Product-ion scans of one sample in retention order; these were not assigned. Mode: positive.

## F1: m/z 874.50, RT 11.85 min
masses = np.array([274.093,339.266,414.299,415.302,432.311,433.310,450.318,454.296,470.270,471.275,551.502,606.177,644.138,851.423,853.408,853.681,854.227,854.969,855.339,855.571,856.568,857.982,859.405,860.217,860.445,861.375,864.489,865.423,866.398,866.538,867.489,868.393,869.413,871.440])
heights = np.array([80,56,999,207,249,139,191,75,226,62,71,62,57,77,85,57,80,86,106,60,57,58,72,63,58,63,69,92,63,107,58,104,101,80])

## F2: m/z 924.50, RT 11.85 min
masses = np.array([414.299,415.299,432.318,433.307,451.317,606.194,644.147,776.039,778.045,900.640,900.993,901.125,901.235,901.370,901.649,902.652,905.366,905.983,906.124,906.250,906.597,906.890,907.288,908.914,910.551,911.249,911.373,911.498,911.596,911.908,914.134,916.379,916.611,917.492,921.344,922.245])
heights = np.array([589,426,117,166,116,215,119,127,152,999,125,169,153,217,410,224,121,163,169,175,137,217,196,119,196,202,132,126,137,120,115,121,138,142,143,165])

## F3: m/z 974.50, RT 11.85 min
masses = np.array([274.094,292.102,414.300,415.304,432.313,450.325,899.635,900.631,901.627,949.342,953.665,953.805,953.947,954.091,954.232,954.376,954.517,957.371,959.519,959.659,959.805,959.947,960.090,960.235,960.390,962.576,962.674,964.589,965.525,965.668,965.817,965.940,966.094,967.292,971.403,971.516])
heights = np.array([204,129,619,195,172,134,999,747,215,97,120,249,344,199,262,117,126,120,174,183,215,209,120,114,104,92,104,104,184,111,127,98,120,95,153,96])

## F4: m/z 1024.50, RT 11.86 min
masses = np.array([274.094,366.136,414.308,470.270,1001.995,1007.019,1008.524,1009.457,1009.736,1011.095,1011.825,1012.493,1012.822,1013.479,1014.165,1016.477,1017.589,1018.530,1020.512])
heights = np.array([468,398,962,999,579,603,544,563,486,426,409,467,427,568,582,645,510,820,606])

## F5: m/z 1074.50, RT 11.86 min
masses = np.array([204.088,274.090,292.108,414.300,432.308,470.269,471.271,881.619,899.641,900.644,901.634,979.596,980.596,981.608,1001.552,1017.570,1018.555,1053.042,1055.494,1056.537,1056.786,1057.293,1057.567,1059.549,1059.821,1060.552,1061.566,1062.450,1065.545,1066.266])
heights = np.array([100,301,124,316,182,457,100,120,999,704,217,879,658,214,131,307,150,128,110,125,149,114,129,610,142,542,122,118,104,111])

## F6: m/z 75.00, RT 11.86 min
masses = np.array([50.019,53.003,53.039,54.001,55.057,56.052,58.031,59.050,60.052,61.027,61.040,65.036,69.045,70.067,71.051])
heights = np.array([40,149,62,42,89,53,110,999,44,44,100,63,146,65,48])

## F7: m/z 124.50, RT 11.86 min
masses = np.array([52.025,53.038,55.054,58.063,59.048,59.071,60.051,65.038,67.052,69.072,70.064,72.079,73.063,77.036,80.050,83.087,84.080,89.063,91.054,93.041,94.067,96.073,103.056,107.068,108.079,109.011,109.088,111.082,114.089,115.054,116.058,118.085,120.081,121.028,122.061,122.090])
heights = np.array([62,68,70,673,308,282,66,266,105,95,126,104,104,195,70,52,78,121,75,68,83,56,72,66,134,105,148,60,199,85,77,999,118,269,78,71])

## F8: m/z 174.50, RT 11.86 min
masses = np.array([73.064,77.038,81.071,84.957,91.054,93.060,95.081,96.951,105.069,112.893,114.961,130.069,135.042,135.105,141.959,142.991,144.072,145.100,149.022,150.023,151.073,152.143,153.064,156.083,158.153,159.069,161.098,162.108,163.036,163.115,165.087,165.128,166.097,171.026,171.149,172.105])
heights = np.array([177,214,226,405,253,192,202,247,341,204,671,301,506,197,334,999,185,178,794,198,821,236,183,268,232,270,233,507,263,350,418,189,228,348,444,211])

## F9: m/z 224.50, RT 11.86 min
masses = np.array([69.069,73.065,79.054,91.055,111.118,117.068,119.085,121.065,123.082,125.060,133.099,135.077,147.114,149.023,150.066,151.075,152.078,159.066,163.106,165.055,165.089,166.096,173.088,193.085,194.088,195.096,201.062,205.156,207.170,209.118,211.097,211.133,217.106,217.159,219.175,220.187])
heights = np.array([63,71,81,101,58,74,90,132,59,61,77,86,104,415,81,999,100,109,96,141,584,96,68,551,89,65,70,512,67,59,120,77,111,71,66,120])

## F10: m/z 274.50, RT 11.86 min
masses = np.array([149.024,150.029,195.103,205.088,237.115,269.133])
heights = np.array([999,123,117,90,40,46])

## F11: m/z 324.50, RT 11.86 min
masses = np.array([174.090,180.101,187.122,210.094,213.103,215.118,216.124,226.072,227.119,228.118,240.091,241.096,243.161,253.137,255.115,256.116,268.153,269.129,272.122,283.109,284.115,287.140,297.125,298.134,299.137,301.150,302.158,302.234,307.140,312.215,314.131,314.239,315.136,316.139,317.139,321.128])
heights = np.array([58,55,197,53,101,999,144,57,204,65,83,198,53,53,323,69,61,216,62,378,78,155,212,59,94,203,57,127,54,65,201,69,758,213,136,68])

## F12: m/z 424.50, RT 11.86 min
masses = np.array([76.040,121.100,133.099,135.117,147.116,149.131,158.081,159.115,161.133,175.147,177.126,187.147,201.164,211.147,213.165,215.178,227.180,237.150,238.142,239.181,241.194,252.157,321.257,322.262,339.268,340.272,414.300,415.304,416.307])
heights = np.array([51,44,46,55,63,54,92,58,89,79,50,42,85,48,53,81,51,64,57,50,41,51,311,89,428,133,999,541,146])

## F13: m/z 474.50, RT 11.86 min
masses = np.array([147.065,221.086,295.107,322.269,337.250,339.262,341.016,342.019,412.289,414.301,415.306,416.310,422.037,429.094,430.094,430.298,431.294,432.312,433.310,445.119,446.125,448.306,451.201,453.201,454.293,455.297,462.138,462.269,464.258,466.312,467.323,469.165,470.269,471.162,471.271,472.266])
heights = np.array([54,53,53,51,93,72,148,50,55,317,371,67,78,86,67,210,58,47,65,137,65,96,51,55,612,238,70,49,104,133,81,116,999,80,294,200])

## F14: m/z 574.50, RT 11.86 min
masses = np.array([158.913,204.089,222.099,299.142,337.255,339.273,355.267,356.269,373.278,374.279,385.318,391.295,396.050,414.302,415.306,416.311,432.309,433.314,449.344,450.340,454.295,455.293,470.273,471.269,472.279,547.313,552.259,554.246,555.047,561.177,561.323,562.198,562.330,563.301,565.294,568.249])
heights = np.array([100,154,76,85,70,62,398,87,222,73,63,63,91,899,368,133,253,69,293,104,282,101,999,341,142,70,69,97,69,63,157,96,65,139,100,80])

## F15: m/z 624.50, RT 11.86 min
masses = np.array([174.887,180.100,299.138,300.143,305.188,314.126,332.142,333.145,355.068,355.261,373.275,385.311,386.315,391.288,403.322,414.300,431.281,439.343,561.333,579.351,585.327,597.366,606.193,607.191,607.314,608.190,608.316,609.359,610.187,611.185,612.184,613.188,613.348,615.379,616.369,618.363])
heights = np.array([453,228,579,136,159,173,869,228,166,369,306,422,176,140,261,163,170,140,139,148,172,141,999,371,275,197,140,170,440,337,342,166,258,251,205,180])

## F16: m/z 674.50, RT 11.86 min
masses = np.array([315.098,317.116,333.148,370.096,443.148,461.158,462.165,477.301,479.171,511.199,529.210,530.216,547.221,587.218,588.221,629.226,630.227,647.240,648.234,651.319,652.298,653.332,654.331,655.327,660.169,660.321,661.252,662.246,663.255,664.310,665.253,666.268,667.265,668.232,669.236,671.219])
heights = np.array([247,151,314,140,179,454,104,156,288,273,464,198,269,149,103,560,147,293,139,352,139,999,422,155,98,97,156,143,158,134,371,169,138,375,213,101])

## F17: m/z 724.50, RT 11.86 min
masses = np.array([245.069,295.043,311.015,313.026,499.118,501.131,515.105,516.106,517.120,518.120,628.170,644.155,687.218,701.198,701.358,702.111,702.369,703.206,704.088,705.238,706.230,710.353,711.275,711.375,715.296,719.233,721.211,722.210])
heights = np.array([81,63,196,45,128,46,488,124,214,83,45,50,49,70,41,56,41,110,43,228,68,43,55,47,53,52,999,458])

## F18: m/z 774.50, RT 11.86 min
masses = np.array([414.306,432.309,644.144,718.045,742.288,744.404,751.304,751.397,752.223,754.402,755.379,755.433,756.401,757.373,757.412,758.230,758.384,758.575,760.079,760.178,760.226,760.385,761.194,761.444,762.058,762.455,763.218,764.212,765.417,768.374,769.416,770.373,770.444])
heights = np.array([649,364,651,366,304,307,617,291,461,479,999,343,927,293,362,980,343,517,430,519,343,379,704,570,519,308,345,309,430,519,413,416,346])

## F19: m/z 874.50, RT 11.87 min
masses = np.array([274.099,414.300,415.302,432.316,433.318,450.323,470.265,606.201,844.387,850.711,851.258,851.974,853.087,854.241,854.427,855.428,856.231,857.318,858.058,858.428,860.238,861.251,861.479,862.045,863.248,866.354,866.455,866.542,867.535,868.400,869.417,869.937,870.233,871.289,871.454,872.332])
heights = np.array([127,999,151,280,125,210,192,135,119,119,105,129,99,100,110,199,139,165,95,179,125,100,130,100,120,170,95,196,145,130,170,150,100,130,175,140])

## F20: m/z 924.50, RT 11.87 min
masses = np.array([274.091,414.301,415.301,432.312,450.320,472.301,606.196,644.152,900.630,901.116,901.278,901.642,902.374,902.644,903.608,904.358,904.545,905.465,906.119,906.253,906.359,906.487,907.628,909.310,910.998,911.247,911.501,911.907,913.775,915.432,915.640,917.417,917.626,919.461,920.272,921.493])
heights = np.array([232,687,441,245,209,191,344,211,999,191,183,339,250,228,185,244,198,295,177,273,250,420,169,249,163,229,251,199,162,229,193,163,162,222,171,246])

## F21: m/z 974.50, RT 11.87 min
masses = np.array([274.093,292.100,414.300,415.304,432.314,450.321,470.267,899.638,900.639,901.635,947.914,953.661,953.808,953.948,954.086,954.235,954.380,954.537,957.532,959.535,959.662,959.811,959.953,960.090,960.238,960.381,961.579,965.365,965.535,965.673,965.954,966.094,966.253,969.849,971.818,972.263])
heights = np.array([190,112,556,173,189,105,107,999,638,207,112,191,326,350,332,326,149,149,112,157,210,330,270,157,184,145,153,116,207,158,105,176,105,113,109,151])

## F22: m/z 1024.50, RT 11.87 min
masses = np.array([274.094,414.307,470.268,590.206,947.954,960.093,1001.553,1005.523,1008.273,1008.332,1011.551,1012.485,1014.713,1015.272,1015.512,1017.560,1019.072,1020.022,1020.575,1022.499])
heights = np.array([900,933,557,488,593,572,942,505,607,658,506,588,558,507,999,642,559,610,639,745])

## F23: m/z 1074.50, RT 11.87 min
masses = np.array([274.093,292.102,414.298,432.312,450.328,470.267,623.293,882.609,899.636,900.633,901.635,937.593,979.594,980.597,981.619,1017.543,1018.553,1052.069,1052.537,1055.839,1056.835,1057.166,1057.543,1058.540,1059.536,1060.557,1061.526,1062.558,1064.388])
heights = np.array([406,196,288,191,146,500,136,123,999,716,245,157,680,479,134,224,169,191,139,144,195,163,135,144,374,247,173,214,167])

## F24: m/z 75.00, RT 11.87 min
masses = np.array([53.001,53.036,56.051,58.067,59.049,60.048,60.078,61.026,65.038,69.045])
heights = np.array([115,65,42,64,999,84,81,48,44,143])

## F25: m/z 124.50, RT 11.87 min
masses = np.array([55.053,57.071,58.064,59.049,59.071,60.045,65.038,69.069,70.064,72.081,73.063,77.037,79.053,81.043,81.070,84.042,84.079,84.956,87.062,91.053,93.057,94.063,97.092,106.062,107.067,108.052,108.081,109.018,114.060,114.092,118.084,119.086,120.080,121.028,121.090,122.096])
heights = np.array([95,106,460,188,228,88,159,66,162,212,102,117,57,89,71,68,54,55,64,113,157,48,88,61,77,51,87,98,117,158,999,93,76,250,65,82])

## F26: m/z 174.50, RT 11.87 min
masses = np.array([59.048,73.063,77.037,84.959,91.049,93.068,96.949,105.068,114.961,116.060,120.079,130.063,133.099,134.086,135.044,135.097,141.061,142.991,147.075,149.020,149.123,151.078,151.104,152.070,152.138,153.134,158.096,159.099,162.112,163.037,164.120,165.087,170.094,171.023,171.105,171.141])
heights = np.array([159,259,224,242,182,270,299,188,539,172,192,237,175,194,417,389,188,763,174,999,175,254,304,176,206,177,360,220,458,306,265,594,395,345,177,241])

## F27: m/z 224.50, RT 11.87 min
masses = np.array([77.038,79.055,91.055,103.055,105.071,121.064,129.072,145.104,147.115,149.024,150.067,151.076,152.079,159.064,160.072,163.112,165.056,165.092,166.094,167.070,177.056,177.128,183.100,189.097,193.086,193.121,194.094,203.067,203.147,205.160,206.167,211.103,217.107,219.175,220.184,222.117])
heights = np.array([94,98,174,93,131,146,158,108,122,465,111,999,91,289,103,126,139,800,144,97,148,111,92,94,866,114,110,92,115,572,93,290,142,174,220,121])

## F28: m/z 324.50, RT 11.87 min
masses = np.array([85.029,146.096,174.095,182.097,187.123,210.090,212.093,213.103,215.119,216.122,226.074,227.119,229.101,231.057,240.090,241.100,241.132,253.136,255.114,256.114,269.131,270.119,283.110,284.113,287.141,297.129,299.139,300.143,301.155,302.235,312.220,314.131,315.136,316.141,317.145,321.130])
heights = np.array([49,51,54,50,210,61,63,119,999,166,54,166,50,73,66,201,74,56,271,79,211,78,290,59,138,142,102,50,146,108,63,263,654,111,91,50])

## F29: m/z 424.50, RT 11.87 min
masses = np.array([76.039,133.102,135.117,145.102,147.117,149.132,158.082,159.118,161.133,175.148,201.164,213.164,215.181,227.180,237.147,321.259,322.260,339.269,340.274,414.301,415.306,416.307])
heights = np.array([59,63,42,47,64,45,71,42,67,61,60,41,75,41,43,221,65,309,91,999,455,97])

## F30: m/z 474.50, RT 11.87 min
masses = np.array([147.067,221.083,229.148,295.100,321.263,337.254,339.268,341.018,369.121,412.286,414.298,415.304,416.303,422.034,429.092,430.089,430.293,431.291,432.305,433.313,444.305,445.119,446.123,447.118,448.305,449.308,454.293,455.295,461.177,462.282,464.264,466.312,469.168,470.265,471.266,472.266])
heights = np.array([64,70,64,67,87,82,80,165,73,113,459,573,188,96,148,77,390,81,110,73,79,158,100,74,110,112,694,248,65,67,81,184,123,999,352,135])

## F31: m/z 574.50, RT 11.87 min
masses = np.array([158.911,204.084,299.135,337.252,355.260,356.265,367.294,373.271,374.279,385.307,391.280,396.039,414.298,415.303,416.331,432.300,449.337,450.340,454.290,455.297,468.228,470.265,471.269,472.266,531.289,547.302,551.239,557.116,559.472,560.206,561.312,562.349,563.285,568.285,569.278,572.279])
heights = np.array([110,201,69,105,443,145,62,249,96,203,64,70,713,218,138,99,143,80,300,100,62,999,280,169,116,65,127,65,63,62,137,69,108,70,79,86])

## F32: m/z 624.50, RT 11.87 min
masses = np.array([174.886,180.102,299.139,314.129,332.142,333.142,355.072,355.260,356.265,373.273,385.311,386.318,403.320,414.308,421.334,431.278,439.341,461.319,561.344,579.358,597.363,605.280,606.192,607.197,607.301,608.192,610.179,611.185,612.189,613.197,613.359,615.374,616.371,617.360,618.364,621.304])
heights = np.array([316,162,538,154,646,195,361,370,137,251,732,181,519,165,214,149,263,140,219,188,276,146,999,348,343,249,534,438,354,157,237,492,340,152,185,146])

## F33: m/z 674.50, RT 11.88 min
masses = np.array([315.099,333.144,370.097,443.145,461.158,462.155,477.297,479.164,511.197,529.208,530.205,547.218,587.214,629.223,630.224,647.232,648.234,651.313,652.309,653.329,654.333,655.325,656.322,660.167,661.248,662.241,663.257,664.300,665.243,665.310,666.247,667.337,668.228,669.234,670.244,671.216])
heights = np.array([111,161,74,76,183,65,140,139,124,250,84,107,63,262,125,144,50,164,103,999,358,249,118,58,63,51,57,56,155,63,48,53,250,97,56,72])

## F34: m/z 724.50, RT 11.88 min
masses = np.array([245.071,295.043,311.018,499.127,515.107,516.113,517.121,518.125,675.304,700.204,701.208,702.102,703.209,705.244,706.241,707.341,711.271,712.362,715.281,718.085,719.247,720.262,721.213,721.375,722.218])
heights = np.array([75,55,170,81,457,123,186,59,43,57,41,58,118,203,42,52,49,47,43,42,93,41,999,45,488])

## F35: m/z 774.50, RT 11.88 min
masses = np.array([414.296,704.120,720.114,741.216,750.392,751.187,751.301,751.359,751.416,751.523,751.844,753.364,755.371,756.381,757.423,758.203,759.114,759.228,759.355,760.219,760.418,760.577,762.045,762.221,762.479,763.385,764.426,765.200,765.344,765.398,766.344,769.291,769.344,770.255,771.275,772.233])
heights = np.array([711,336,339,385,627,542,762,369,999,455,431,475,589,870,739,783,347,919,347,611,520,477,480,500,524,544,700,504,348,350,373,591,397,437,570,393])

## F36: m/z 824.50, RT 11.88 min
masses = np.array([343.210,414.297,470.272,691.281,801.277,801.417,805.173,805.453,806.446,807.407,809.318,810.443,811.202,813.359,813.496,814.617,815.080,815.551,817.136,817.325,817.403,818.427,821.240,822.207,822.490])
heights = np.array([450,971,737,470,457,572,729,503,640,755,550,620,531,484,551,641,485,551,642,597,506,486,649,461,999])

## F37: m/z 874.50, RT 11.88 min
masses = np.array([274.092,292.101,414.299,415.303,416.307,432.310,433.313,450.321,470.263,606.195,629.251,644.148,675.346,840.527,851.346,852.361,853.586,855.326,857.234,858.415,860.000,860.370,861.137,861.337,862.093,862.234,863.744,864.400,864.631,866.366,867.407,867.949,868.438,870.848,871.385,872.332])
heights = np.array([135,100,999,303,93,365,115,193,200,95,105,127,92,131,132,199,113,151,250,123,104,95,162,123,94,104,95,128,143,214,100,95,129,133,129,124])

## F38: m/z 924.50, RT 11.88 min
masses = np.array([274.089,414.295,415.306,606.196,644.144,645.160,653.326,900.637,901.373,901.482,901.642,902.594,904.279,905.233,906.115,906.252,906.357,907.781,908.266,909.821,910.904,911.113,911.555,914.220,914.405,916.410,917.400,919.254,920.349,920.856,921.483,922.454])
heights = np.array([240,744,579,288,281,274,307,999,415,305,731,221,370,295,305,223,240,241,250,231,221,315,270,260,288,242,260,289,318,365,271,278])

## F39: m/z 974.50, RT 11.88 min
masses = np.array([204.088,274.094,292.104,414.302,415.308,432.313,450.318,899.631,900.639,901.645,952.440,953.522,953.657,953.807,953.948,954.095,954.228,954.379,954.517,957.566,957.693,959.384,959.521,959.671,959.813,959.953,960.092,960.235,960.534,963.602,965.527,965.671,965.954,966.092,966.242,969.239])
heights = np.array([118,271,141,583,165,233,131,999,737,254,136,109,163,283,368,454,346,176,197,122,122,109,211,320,406,354,151,195,115,109,188,119,154,154,140,117])

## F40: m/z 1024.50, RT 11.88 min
masses = np.array([274.090,414.303,470.268,954.074,1000.560,1001.392,1001.488,1008.939,1014.948,1015.126,1015.499,1016.395,1016.604,1018.525,1019.378,1019.503,1019.583,1019.877,1022.368])
heights = np.array([525,527,770,506,513,559,752,840,566,563,563,474,474,585,545,999,518,565,696])

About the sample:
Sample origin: Homo sapiens
Acquired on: TripleTOF 5600+
Material: serum
Clinical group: NASH with hepatocellular carcinoma
Method: SWATH positive mode
Project: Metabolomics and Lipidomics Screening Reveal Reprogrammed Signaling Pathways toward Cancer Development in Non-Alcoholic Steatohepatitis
